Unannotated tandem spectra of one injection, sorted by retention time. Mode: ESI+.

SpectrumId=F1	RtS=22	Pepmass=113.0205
m/z              intensité (%)
=================================
112.0426         12
112.0874         29
112.8922         9
113.0222         100
113.0563         5
113.0681         6
//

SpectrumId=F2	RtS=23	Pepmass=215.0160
m/z              intensité (%)
=================================
76.0719          3
95.0847          3
114.0683         3
127.0370         5
130.0488         2
131.9288         3
146.9944         4
147.0331         3
183.0155         8
191.0434         3
193.0037         3
199.0654         4
211.0108         4
215.0140         100
//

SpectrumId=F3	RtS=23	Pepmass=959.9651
m/z              intensité (%)
=================================
114.0660         4
154.0801         3
166.9541         3
170.0953         3
185.0259         3
192.9917         3
217.0730         3
246.9234         4
258.9514         3
264.9328         3
292.0952         3
300.1541         4
370.1786         3
431.9394         3
480.9178         4
481.8835         3
508.8394         3
530.8159         3
540.7621         4
565.9668         5
599.8063         3
665.2051         3
681.8581         3
703.6491         4
745.1241         3
770.8397         3
776.7739         3
779.0024         3
780.7772         3
791.8409         3
802.3203         3
832.8557         3
842.0557         3
922.0162         27
957.9967         7
959.9596         100
//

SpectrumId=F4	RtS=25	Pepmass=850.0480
m/z              intensité (%)
=================================
132.0962         2
175.9907         3
183.9641         2
245.9400         5
299.9234         2
337.8721         2
360.9496         2
451.9577         3
543.9647         4
563.9667         5
626.8589         2
640.4276         3
670.5982         2
675.9796         5
678.9614         3
695.9730         3
807.9126         6
808.0008         100
809.0027         21
850.0459         40
//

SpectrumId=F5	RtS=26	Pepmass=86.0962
m/z              intensité (%)
=================================
86.0615          11
86.0961          100
//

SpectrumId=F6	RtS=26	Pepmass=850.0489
m/z              intensité (%)
=================================
175.9874         5
192.9988         2
208.9274         2
236.9572         3
245.9419         4
246.9229         3
299.8968         2
319.9359         3
320.9219         2
359.9500         3
431.9572         5
432.7913         2
478.8137         2
543.9632         8
544.9554         3
563.9581         6
628.6617         2
655.9683         4
675.9787         8
695.9807         2
808.0003         100
809.0009         16
809.9848         4
840.8376         2
850.0417         24
//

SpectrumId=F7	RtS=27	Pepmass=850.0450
m/z              intensité (%)
=================================
154.9988         5
175.9937         3
178.0572         2
284.9911         2
341.9222         2
360.9364         3
451.9558         2
460.9852         3
543.9634         4
563.9677         4
635.9595         3
639.7123         2
655.9716         3
669.8828         3
675.9873         12
676.9888         3
694.0002         2
808.0010         100
808.9459         4
809.0053         22
810.0247         3
850.0414         22
//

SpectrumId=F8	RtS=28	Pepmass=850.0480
m/z              intensité (%)
=================================
195.8979         2
196.0659         2
208.9565         2
245.9387         2
299.9316         3
359.9392         3
411.9372         2
412.9292         2
451.9572         3
542.7390         2
543.9553         4
563.9866         5
583.9715         2
639.0831         2
656.9802         4
675.9525         3
675.9921         6
695.9847         4
808.0015         100
808.9232         2
809.0007         12
850.0499         35
//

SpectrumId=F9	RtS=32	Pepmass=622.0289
m/z              intensité (%)
=================================
194.9873         2
204.9737         3
208.9650         2
221.9480         3
223.0126         2
226.9715         3
228.9671         2
229.9254         4
232.0806         2
239.1324         4
240.9976         2
245.9316         2
247.9420         3
265.9471         3
268.8954         3
270.9739         2
274.9475         6
277.9539         3
285.9476         3
286.9321         3
291.9398         3
340.8447         3
351.9646         2
352.9485         3
357.0174         3
374.8972         3
413.9754         3
414.9584         3
455.9613         2
475.9975         7
477.9810         11
530.9144         3
540.0038         4
558.0161         3
607.9552         2
622.0255         100
//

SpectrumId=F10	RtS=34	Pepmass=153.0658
m/z              intensité (%)
=================================
95.0435          9
110.0629         10
112.0408         5
113.0335         7
113.9607         5
121.0909         15
130.9839         7
136.0427         7
153.0636         100
//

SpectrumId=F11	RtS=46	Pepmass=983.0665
m/z              intensité (%)
=================================
156.0681         7
190.0202         6
227.9858         7
243.0464         4
321.9240         8
359.9465         5
407.3453         5
451.9323         5
453.9328         5
463.2496         7
509.0002         3
521.1227         7
565.9630         7
652.9003         4
677.7453         7
677.9685         8
710.8532         7
714.2460         5
719.2584         5
737.7061         5
740.7432         5
759.1628         4
774.3956         4
789.9312         5
789.9858         19
807.7783         5
812.9643         5
844.4075         5
921.8951         5
922.0105         100
922.8307         5
923.0259         18
923.1904         4
925.0396         4
925.9649         4
943.9609         4
//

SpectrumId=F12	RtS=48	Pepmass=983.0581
m/z              intensité (%)
=================================
319.9383         4
340.9221         5
371.9603         4
372.9245         3
446.8757         4
483.9567         3
523.9710         6
565.9636         4
626.8116         4
677.9755         19
692.7638         4
727.8480         4
741.8730         3
747.9689         5
754.5821         4
760.9535         3
764.3587         8
765.7350         4
770.0291         6
776.0782         4
789.9839         6
810.9653         5
820.5929         7
823.7524         5
831.6683         5
862.8966         4
866.7912         3
920.3710         4
921.0275         4
921.9278         13
922.0091         100
922.8063         6
923.0083         19
926.6918         4
943.8007         4
943.9912         6
//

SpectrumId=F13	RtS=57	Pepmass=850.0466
m/z              intensité (%)
=================================
129.0541         2
153.9915         3
175.9831         3
227.9291         6
245.9326         5
246.9208         3
304.9320         2
319.9349         5
431.9358         2
451.9276         2
451.9651         3
452.9442         2
471.9504         3
491.8651         2
543.9678         4
563.9634         4
583.9651         2
612.1024         2
635.9597         5
675.8326         2
675.9862         9
686.0421         2
693.9837         8
696.0067         4
756.2146         2
758.0539         2
807.8110         7
808.0024         100
808.1870         2
809.0031         17
850.0507         35
//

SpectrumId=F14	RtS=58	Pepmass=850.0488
m/z              intensité (%)
=================================
185.9466         2
236.9612         2
245.9393         2
250.9328         2
254.0254         2
300.9346         3
319.9491         4
321.9308         3
348.9830         3
391.9344         3
400.8442         2
451.9527         2
462.7698         3
524.9788         2
539.8589         4
543.9564         3
560.6088         3
563.9531         3
594.7162         2
594.9957         2
655.9754         5
667.9239         2
675.9818         10
676.9923         4
688.0172         2
691.3192         2
693.9924         6
807.7152         2
807.9965         100
808.8375         3
809.0049         17
810.0015         3
813.3293         2
850.0478         26
//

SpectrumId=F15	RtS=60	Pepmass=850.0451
m/z              intensité (%)
=================================
212.9202         3
234.9653         2
245.9401         7
246.9159         4
254.9774         3
266.9243         3
431.9342         3
543.9617         3
554.9506         2
563.9711         3
564.8024         2
582.6919         3
598.0629         2
635.9702         3
636.9965         2
655.9781         2
659.8913         2
675.9780         12
695.9941         2
800.9554         2
807.7194         2
807.8954         5
808.0041         100
808.9951         12
822.0342         3
844.8874         2
850.0480         42
//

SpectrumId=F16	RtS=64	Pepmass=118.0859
m/z              intensité (%)
=================================
108.9526         8
118.0866         100
//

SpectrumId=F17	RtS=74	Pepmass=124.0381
m/z              intensité (%)
=================================
78.0299          7
80.0507          4
83.0614          6
84.9569          11
97.0078          4
99.0937          7
121.0334         9
124.0384         100
//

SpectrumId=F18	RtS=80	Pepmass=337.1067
m/z              intensité (%)
=================================
83.0149          8
100.0742         14
100.1116         10
120.0768         7
139.1451         11
162.0524         14
174.9913         19
190.0582         11
201.0057         9
211.9837         13
221.0567         9
221.0844         7
224.0490         11
233.1499         11
254.9978         8
258.9152         5
262.9203         8
275.0614         11
289.8902         8
290.0734         14
291.9916         8
293.0010         8
297.2028         12
317.2038         8
331.2103         8
332.0453         8
333.1445         17
334.2935         7
335.1662         7
337.1026         100
//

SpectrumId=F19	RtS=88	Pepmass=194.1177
m/z              intensité (%)
=================================
107.0517         6
119.9391         5
120.0437         23
121.0320         7
121.0500         7
124.0434         8
135.0234         4
135.0440         42
137.0655         7
140.0300         5
149.9402         5
161.1067         5
164.9827         9
165.0415         6
170.9688         4
194.1153         100
//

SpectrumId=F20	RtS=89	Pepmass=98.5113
m/z              intensité (%)
=================================
86.0049          35
96.0029          100
//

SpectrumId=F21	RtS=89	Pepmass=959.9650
m/z              intensité (%)
=================================
135.0019         10
268.9205         10
288.0015         14
305.0834         8
325.7047         16
376.0037         10
413.1216         8
437.9371         11
443.9330         9
468.9459         10
515.9721         13
523.9478         8
539.0278         11
566.9259         8
567.9059         8
585.0399         8
589.0917         8
626.8383         8
638.9653         8
657.9640         10
664.4250         9
668.8962         9
671.9433         10
674.6551         8
721.0154         9
721.2673         12
734.3755         10
739.0156         9
769.0710         8
779.9655         10
814.9984         8
821.7916         8
834.8979         10
921.9698         10
958.0013         23
959.9674         100
//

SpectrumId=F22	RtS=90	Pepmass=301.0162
m/z              intensité (%)
=================================
128.0018         6
144.0532         8
156.0831         6
164.0237         5
168.0090         4
170.0714         5
171.0695         4
179.0362         7
184.0728         5
185.0805         32
186.0876         50
187.0854         13
191.0223         6
204.0327         12
205.0296         9
206.0274         14
210.0744         12
212.9345         5
217.1986         5
219.0429         5
221.0576         100
221.9277         5
222.0629         30
223.0542         43
224.0496         5
227.2080         5
243.0870         11
255.1986         6
271.9815         6
275.0390         4
277.8864         8
285.0656         6
297.0158         5
298.1276         7
299.0733         6
301.0153         35
//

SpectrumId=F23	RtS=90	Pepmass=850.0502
m/z              intensité (%)
=================================
173.9946         4
245.9366         3
258.9609         3
279.9320         3
319.9358         3
339.9119         4
348.9718         4
369.9386         3
406.0260         3
411.9368         4
431.9444         5
452.9682         3
474.6697         3
478.1058         3
543.9702         7
563.9507         12
583.3696         3
631.0446         4
652.3198         3
655.9614         4
656.0974         3
658.2208         3
675.9172         3
675.9771         11
693.8140         4
693.9925         4
718.4858         3
789.1797         4
793.3647         3
807.8475         7
807.9987         100
808.4188         3
809.0292         13
843.8540         4
847.9472         5
850.0457         51
//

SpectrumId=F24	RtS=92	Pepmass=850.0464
m/z              intensité (%)
=================================
138.0630         4
224.0445         4
246.9190         4
250.9118         3
256.1219         3
272.1548         3
317.9413         3
432.9381         3
469.0427         3
471.9535         3
543.9586         5
563.9782         5
583.9688         4
635.9456         3
635.9888         3
655.9633         5
675.9808         11
693.9539         4
694.0229         3
695.9897         8
708.9382         3
716.9070         3
721.8614         3
722.5448         3
725.0546         3
807.4443         3
807.8653         7
807.9178         5
808.0012         100
809.0027         15
809.0889         4
809.9955         5
810.2343         3
811.0117         4
818.1657         3
850.0446         34
//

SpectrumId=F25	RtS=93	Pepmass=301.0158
m/z              intensité (%)
=================================
107.0602         3
108.0668         3
118.0430         3
133.9379         5
140.0737         5
147.1148         3
153.0414         3
155.0780         3
167.0625         3
168.8764         3
169.0618         17
170.0622         3
173.0597         3
175.0354         3
176.0812         3
185.0846         27
186.0478         4
186.0890         39
187.0931         7
204.0319         18
205.0334         3
219.0449         4
220.0538         5
221.0593         100
222.0675         6
223.0539         49
224.0642         9
240.0170         3
240.0390         4
247.2325         3
263.1641         3
276.0768         5
281.0724         3
299.0260         3
299.1567         5
301.0183         29
//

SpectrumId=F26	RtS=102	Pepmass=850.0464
m/z              intensité (%)
=================================
135.0038         3
175.9875         3
188.0691         2
216.9555         2
227.9187         3
258.1061         3
299.9307         4
312.9092         2
328.6665         3
348.9560         3
349.0448         5
359.9442         3
362.0273         3
373.0495         3
380.1598         2
413.1343         4
453.0949         3
563.9645         3
568.9587         2
579.0619         3
675.2763         3
675.9743         10
677.0043         3
694.0070         4
729.3741         3
755.9781         3
772.7607         2
796.8979         3
807.9977         100
808.9975         18
810.0089         4
821.5887         4
831.7321         3
847.6411         2
847.7816         3
850.0455         50
//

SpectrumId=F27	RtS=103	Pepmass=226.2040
m/z              intensité (%)
=================================
115.9837         4
129.0586         4
129.9861         4
131.0216         7
140.1401         5
141.9617         6
144.1006         5
149.0105         6
149.1298         5
151.0291         4
153.1165         7
161.1003         9
180.1069         6
184.9763         6
186.9558         9
199.9947         6
205.0147         3
207.0517         6
207.0789         26
207.1129         5
209.1112         5
210.0665         6
211.0874         5
211.1800         24
212.0414         6
214.0782         5
216.0732         5
223.0384         9
226.2049         100
//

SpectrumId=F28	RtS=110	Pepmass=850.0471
m/z              intensité (%)
=================================
186.0869         4
207.1460         3
256.1618         3
274.0894         4
275.9297         3
279.1362         3
325.1567         3
354.1273         3
356.9780         3
386.1821         4
391.0409         4
432.9482         4
439.9954         3
451.9540         7
532.7347         4
540.7141         3
543.9711         3
548.6009         3
563.9790         6
574.4930         3
600.0074         3
619.1012         3
652.2824         4
675.9872         5
676.9709         3
677.0034         4
693.9957         4
695.9785         4
756.0168         4
807.8976         5
807.9971         100
808.7301         3
808.9919         21
809.9949         6
811.2782         3
850.0497         30
//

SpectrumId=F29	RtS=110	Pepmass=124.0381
m/z              intensité (%)
=================================
84.9598          5
105.9337         3
108.9603         4
113.9613         3
118.9986         3
124.0388         100
//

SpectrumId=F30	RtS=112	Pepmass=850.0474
m/z              intensité (%)
=================================
175.9926         2
184.0727         3
189.0880         3
216.9560         2
232.0777         2
243.2352         4
245.9304         3
254.9576         3
255.9292         4
535.2246         3
543.9517         3
563.9777         8
564.9677         3
583.9781         4
635.9630         3
655.9720         3
675.9870         7
695.9769         3
709.4022         3
715.2595         2
718.2363         2
751.9448         3
754.8344         3
763.3304         3
799.9818         3
808.0021         100
808.9169         4
809.0064         16
810.0196         2
813.3503         2
814.8627         3
834.3193         2
843.2692         3
847.4114         4
847.5179         3
850.0467         31
//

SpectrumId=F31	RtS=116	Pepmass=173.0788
m/z              intensité (%)
=================================
84.9453          3
84.9593          6
86.0985          17
125.9871         5
126.9967         4
128.1073         15
131.9279         6
132.0021         18
132.1028         10
133.0067         4
143.9939         4
149.9464         11
150.0127         50
155.0319         6
155.0723         4
155.1063         3
156.0999         8
161.0637         7
162.0419         8
163.0462         6
171.0141         6
173.0777         100
//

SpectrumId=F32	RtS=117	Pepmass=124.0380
m/z              intensité (%)
=================================
80.0470          6
96.0446          5
124.0385         100
//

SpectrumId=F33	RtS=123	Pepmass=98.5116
m/z              intensité (%)
=================================
86.0070          100
87.9482          62
88.0229          69
//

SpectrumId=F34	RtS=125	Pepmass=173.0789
m/z              intensité (%)
=================================
84.9597          12
88.0420          9
118.0630         3
122.0216         10
127.0402         5
131.9280         5
131.9988         4
138.9865         5
149.0218         8
149.9408         5
150.0152         49
151.0183         10
152.9890         6
154.0954         4
161.0679         9
173.0775         100
//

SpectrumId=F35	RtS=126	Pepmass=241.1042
m/z              intensité (%)
=================================
127.1129         7
130.0209         5
136.1072         6
144.9916         5
158.9939         4
163.0962         4
165.1299         7
172.0971         3
177.0042         5
177.0672         4
189.0048         11
197.0815         4
200.0089         5
209.0660         3
241.1055         100
//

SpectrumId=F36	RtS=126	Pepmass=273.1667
m/z              intensité (%)
=================================
89.0612          84
103.0382         81
121.1005         90
132.0786         71
156.0070         71
168.1003         68
183.0704         84
185.9722         39
203.0205         61
207.1026         65
207.1384         68
215.0025         55
220.1029         100
230.0197         45
254.0744         77
255.0241         65
260.9747         84
//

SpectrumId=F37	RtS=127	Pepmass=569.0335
m/z              intensité (%)
=================================
92.0521          5
123.0539         4
130.0132         5
151.0661         4
156.0104         59
157.0178         8
157.9924         5
167.0116         5
174.9696         6
212.9614         4
213.9844         4
217.0756         4
229.0697         6
263.9294         4
269.1305         8
285.0207         100
285.1270         4
285.9785         5
286.0248         13
287.0163         17
289.1100         5
314.1054         5
318.1195         4
321.1359         6
321.9939         4
322.1480         5
373.0841         4
375.8235         5
391.0810         4
414.1348         5
435.1261         5
461.1450         5
474.9383         4
498.4913         4
530.0237         4
540.2901         5
//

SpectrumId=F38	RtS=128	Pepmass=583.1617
m/z              intensité (%)
=================================
86.9743          4
120.0835         4
135.0807         4
147.0700         4
156.0101         42
157.0153         4
159.0923         5
165.0747         5
184.0481         4
224.0840         4
263.0672         6
275.0753         4
277.0681         3
282.1674         4
284.9126         4
285.0195         100
286.0253         13
287.0134         26
289.0441         4
292.9424         4
299.1507         11
308.0283         4
321.1308         6
322.1275         7
356.8175         4
423.6586         5
436.1800         5
460.2050         3
480.1774         3
500.2934         4
522.0229         4
527.2791         4
541.1782         4
545.0327         4
555.8376         4
565.2324         4
//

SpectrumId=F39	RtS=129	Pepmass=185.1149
m/z              intensité (%)
=================================
95.0160          4
103.9394         3
107.0509         3
123.0411         5
127.9660         2
131.0491         16
135.0842         6
141.9610         6
150.0001         4
159.9638         4
161.0411         10
163.0313         5
163.1115         4
168.0189         7
179.9808         4
180.9925         6
181.1274         3
185.1141         100
//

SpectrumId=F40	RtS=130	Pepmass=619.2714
m/z              intensité (%)
=================================
321.1313         100
322.1345         24
323.1342         4
//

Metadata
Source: Mus musculus
MS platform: Bruker impact HD (Q-TOF)
Study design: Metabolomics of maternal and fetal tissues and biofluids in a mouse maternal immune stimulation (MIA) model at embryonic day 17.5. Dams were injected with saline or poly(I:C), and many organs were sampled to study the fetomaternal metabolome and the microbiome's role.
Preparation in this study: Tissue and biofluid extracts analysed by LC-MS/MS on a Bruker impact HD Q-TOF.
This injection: time: embryonic day 17.5; treatment: saline (vehicle control)
Title: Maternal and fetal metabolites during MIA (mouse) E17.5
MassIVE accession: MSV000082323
